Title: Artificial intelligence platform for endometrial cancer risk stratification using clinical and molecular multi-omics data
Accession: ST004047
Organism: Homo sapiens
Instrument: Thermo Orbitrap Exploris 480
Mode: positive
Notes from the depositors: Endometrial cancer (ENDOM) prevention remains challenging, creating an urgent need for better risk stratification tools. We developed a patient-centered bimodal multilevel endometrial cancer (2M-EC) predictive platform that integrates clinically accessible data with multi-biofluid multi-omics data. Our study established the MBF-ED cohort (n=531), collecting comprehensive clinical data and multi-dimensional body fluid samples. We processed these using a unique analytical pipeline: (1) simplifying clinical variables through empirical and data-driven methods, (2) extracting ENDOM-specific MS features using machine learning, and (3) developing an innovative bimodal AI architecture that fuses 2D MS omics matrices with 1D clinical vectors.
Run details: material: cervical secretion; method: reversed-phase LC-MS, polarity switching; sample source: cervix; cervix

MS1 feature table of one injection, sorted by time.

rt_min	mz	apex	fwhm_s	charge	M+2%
5.13	609.385	4.5e5	7	-	-
5.13	227.128	4.5e5	3	-	-
5.13	549.851	4.4e5	4	-	-
5.13	793.746	4.2e5	3	-	-
5.13	195.123	3.4e5	4	-	-
5.14	664.819	2.6e6	3	-	-
5.14	673.625	2.3e6	3	-	-
5.14	682.229	2.0e6	5	-	-
5.14	347.183	1.9e6	7	-	-
5.14	664.417	1.6e6	5	-	-
5.14	682.029	1.4e6	3	-	-
5.14	656.214	1.4e6	3	-	-
5.14	691.435	1.3e6	7	-	-
5.14	770.981	1.2e6	4	-	-
5.14	564.359	1.1e6	6	-	-
5.14	815.259	1.0e6	4	2	-
5.14	837.523	9.9e5	2	-	-
5.14	99.512	9.6e5	70	-	-
5.14	665.020	9.3e5	3	-	-
5.14	571.697	8.8e5	3	-	-
5.14	826.514	8.0e5	3	-	-
5.14	557.023	7.6e5	4	-	-
5.14	815.007	7.0e5	4	2	-
5.15	691.035	2.6e6	3	-	-
5.15	510.338	2.4e6	3	2	-
5.15	700.040	2.4e6	3	-	-
5.15	708.645	2.3e6	3	-	-
5.15	673.424	2.2e6	3	-	-
5.15	682.430	2.2e6	5	-	-
5.15	691.235	2.0e6	3	-	-
5.15	682.630	2.0e6	3	-	-
5.15	593.544	1.9e6	4	3	-
5.15	175.133	1.8e6	7	-	-
5.15	699.839	1.8e6	3	-	-
5.15	473.239	1.4e6	5	-	-
5.15	690.834	1.4e6	5	-	-
5.15	326.254	1.3e6	6	-	-
5.15	579.036	1.2e6	2	-	-
5.15	673.223	1.2e6	3	-	-
5.15	578.868	1.1e6	4	3	-
